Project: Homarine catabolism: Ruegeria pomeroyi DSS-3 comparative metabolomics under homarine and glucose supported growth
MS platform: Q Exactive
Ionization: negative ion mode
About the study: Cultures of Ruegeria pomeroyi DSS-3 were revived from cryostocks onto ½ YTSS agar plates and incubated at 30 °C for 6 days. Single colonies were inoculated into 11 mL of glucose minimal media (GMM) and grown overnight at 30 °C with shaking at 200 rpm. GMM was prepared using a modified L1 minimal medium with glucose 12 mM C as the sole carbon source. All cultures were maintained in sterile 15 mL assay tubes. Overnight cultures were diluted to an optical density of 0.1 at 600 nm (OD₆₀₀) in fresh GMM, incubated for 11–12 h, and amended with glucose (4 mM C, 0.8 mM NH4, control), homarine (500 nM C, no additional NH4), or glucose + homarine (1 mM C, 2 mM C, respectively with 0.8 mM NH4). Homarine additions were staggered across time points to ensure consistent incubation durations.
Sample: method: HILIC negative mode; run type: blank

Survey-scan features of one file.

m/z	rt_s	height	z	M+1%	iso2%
336.898	299	3.5e4	-	-	-
61.998	300	1.2e5	-	-	-
178.080	300	1.2e5	-	-	-
135.055	300	6.0e4	-	-	-
180.094	301	2.3e5	-	-	-
164.034	303	4.6e4	-	-	-
96.976	304	2.8e5	-	-	-
258.921	304	3.4e4	-	-	-
121.051	305	3.3e5	-	-	-
133.051	305	2.9e5	-	-	-
66.008	305	2.2e5	-	-	-
147.067	305	2.1e5	-	-	-
105.045	305	1.9e5	-	-	-
99.019	305	1.6e5	-	-	-
175.062	305	1.3e5	-	-	-
127.050	305	6.4e4	-	-	-
191.057	305	5.1e4	-	-	-
122.035	305	1.7e5	-	-	-
157.051	305	1.5e5	-	-	-
177.077	305	1.1e5	-	-	-
84.019	305	7.5e4	-	-	-
202.073	305	7.5e4	-	-	-
96.959	305	6.8e4	-	-	-
67.029	305	6.6e4	-	-	-
190.073	305	6.2e4	-	-	-
123.019	305	5.3e4	-	-	-
138.030	305	4.8e4	-	-	-
185.082	305	4.7e4	-	-	-
183.067	305	4.2e4	-	-	-
140.045	305	3.3e4	-	-	-
114.934	306	3.9e4	-	-	-
292.891	307	5.3e4	-	-	-
78.918	309	3.5e4	-	-	-
61.016	310	4.6e4	-	-	-
171.102	311	3.6e4	-	-	-
78.966	313	7.9e4	-	-	-
206.046	313	4.6e4	-	-	-
107.037	313	4.5e4	-	-	-
117.927	314	6.4e4	-	-	-
269.249	314	3.6e4	-	-	-
61.016	316	6.4e4	-	-	-
123.907	317	3.4e4	-	-	-
148.112	317	3.4e4	-	-	-
194.905	318	2.3e5	-	-	-
61.001	319	1.3e5	-	-	-
474.286	319	5.0e4	-	-	-
206.163	319	4.4e4	-	-	-
90.009	320	6.5e4	-	-	-
114.933	320	4.1e4	-	-	-
171.102	320	3.8e4	-	-	-
119.024	320	3.7e4	-	-	-
82.960	320	3.5e4	-	-	-
61.016	321	7.6e4	-	-	-
84.027	321	3.6e4	-	-	-
272.883	321	5.1e4	-	-	-
135.055	321	4.6e4	-	-	-
61.009	321	4.2e4	-	-	-
214.082	322	1.3e5	-	-	-
76.011	322	6.3e4	-	-	-
195.905	322	4.7e4	-	-	-
283.630	322	4.3e4	-	-	-
294.179	322	4.2e4	-	-	-
164.046	322	4.0e4	-	-	-
232.924	323	1.5e5	-	-	-
310.902	323	6.7e4	-	-	-
135.030	324	3.5e4	-	-	-
85.039	325	4.7e4	-	-	-
115.039	326	5.6e4	-	-	-
140.985	327	3.6e4	-	-	-
95.983	328	6.4e4	-	-	-
108.019	329	8.7e4	-	-	-
104.024	329	5.4e4	-	-	-
89.013	329	4.0e4	-	-	-
118.040	330	1.8e5	-	-	-
135.067	330	1.8e5	-	-	-
122.035	330	1.5e5	-	-	-
175.062	330	1.1e5	-	-	-
102.055	330	1.0e5	-	-	-
133.040	330	1.0e5	-	-	-
172.062	330	9.5e4	-	-	-
202.073	330	7.1e4	-	-	-
61.003	330	7.0e4	-	-	-
325.184	330	6.7e4	-	-	-
173.046	330	6.5e4	-	-	-
187.062	330	6.1e4	-	-	-
161.046	330	5.5e4	-	-	-
216.089	330	5.1e4	-	-	-
225.089	330	5.0e4	-	-	-
210.078	330	4.8e4	-	-	-
133.059	330	4.8e4	-	-	-
191.093	330	4.4e4	-	-	-
140.046	330	3.7e4	-	-	-
117.018	331	5.9e4	-	-	-
200.078	331	4.6e4	-	-	-
206.046	331	4.2e4	-	-	-
61.027	331	3.7e4	-	-	-
105.045	332	2.1e5	-	-	-
66.009	332	2.0e5	-	-	-
173.082	332	1.1e5	-	-	-
67.029	332	9.4e4	-	-	-
76.987	332	8.8e4	-	-	-
61.017	332	6.9e4	-	-	-
84.019	332	6.5e4	-	-	-
200.094	332	5.5e4	-	-	-
174.078	332	5.4e4	-	-	-
123.067	332	5.1e4	-	-	-
128.009	332	4.8e4	-	-	-
165.077	332	4.7e4	-	-	-
152.046	332	4.7e4	-	-	-
337.331	332	4.4e4	-	-	-
110.043	332	4.4e4	-	-	-
313.931	332	4.3e4	-	-	-
89.023	333	2.3e5	-	-	-
156.996	334	5.3e4	-	-	-
356.144	334	5.1e4	-	-	-
151.062	334	4.3e4	-	-	-
128.045	334	3.9e4	-	-	-
123.019	336	5.4e4	-	-	-
185.082	336	3.9e4	-	-	-
67.029	337	6.4e4	-	-	-
61.026	338	6.1e4	-	-	-
164.046	340	4.0e4	-	-	-
61.016	342	6.8e4	-	-	-
78.918	342	3.4e4	-	-	-
95.983	344	5.9e4	-	-	-
116.024	346	4.6e4	-	-	-
133.059	346	4.1e4	-	-	-
150.030	346	3.6e4	-	-	-
100.945	347	1.6e5	-	-	-
61.027	349	4.4e4	-	-	-
157.122	351	1.5e5	-	-	-
239.140	351	1.2e5	-	-	-
172.121	351	5.7e4	-	-	-
206.047	351	4.3e4	-	-	-
79.956	351	3.4e4	-	-	-
115.075	352	1.3e5	-	-	-
226.863	354	4.3e4	-	-	-
115.006	355	4.0e4	-	-	-
235.121	356	1.9e5	-	-	-
95.068	356	5.6e4	-	-	-
199.170	357	1.1e5	-	-	-
241.217	357	3.6e4	-	-	-
122.035	358	2.4e5	-	-	-
110.035	358	2.0e5	-	-	-
124.050	358	1.8e5	-	-	-
108.019	358	1.6e5	-	-	-
95.024	358	1.6e5	-	-	-
84.019	358	1.5e5	-	-	-
135.067	358	1.4e5	-	-	-
69.008	358	1.0e5	-	-	-
221.154	358	9.3e4	-	-	-
113.034	358	9.0e4	-	-	-
61.014	358	7.0e4	-	-	-
164.046	358	6.5e4	-	-	-
165.077	358	6.0e4	-	-	-
96.959	358	5.9e4	-	-	-
152.046	358	5.7e4	-	-	-
107.037	358	5.4e4	-	-	-
71.013	358	4.8e4	-	-	-
108.038	358	4.8e4	-	-	-
123.019	358	4.7e4	-	-	-
85.039	358	4.7e4	-	-	-
116.034	358	3.8e4	-	-	-
110.043	358	3.6e4	-	-	-
134.046	358	3.5e4	-	-	-
120.019	358	3.5e4	-	-	-
126.030	358	3.4e4	-	-	-
110.024	358	3.3e4	-	-	-
135.970	363	4.3e4	-	-	-
225.089	363	3.6e4	-	-	-
61.016	363	9.2e4	-	-	-
258.921	364	3.5e4	-	-	-
161.082	365	5.8e4	-	-	-
191.093	365	4.4e4	-	-	-
115.002	365	3.9e4	-	-	-
133.059	365	3.6e4	-	-	-
119.060	367	6.1e4	-	-	-
116.024	367	5.3e4	-	-	-
156.056	367	4.8e4	-	-	-
160.051	367	4.0e4	-	-	-
140.985	368	1.4e5	-	-	-
474.286	368	3.7e4	-	-	-
243.062	370	7.0e4	-	-	-
146.024	370	3.9e4	-	-	-
98.035	372	4.2e4	-	-	-
94.029	372	3.5e4	-	-	-
61.004	374	5.1e4	-	-	-
283.630	375	3.4e4	-	-	-
156.996	376	5.6e4	-	-	-
61.014	376	5.3e4	-	-	-
133.040	376	3.7e4	-	-	-
306.058	377	4.5e4	-	-	-
61.005	377	4.1e4	-	-	-
61.008	377	3.8e4	-	-	-
111.019	378	1.5e5	-	-	-
186.078	378	1.2e5	-	-	-
238.128	378	6.5e4	-	-	-
90.009	378	5.5e4	-	-	-
157.051	379	1.2e5	-	-	-
200.094	379	5.2e4	-	-	-
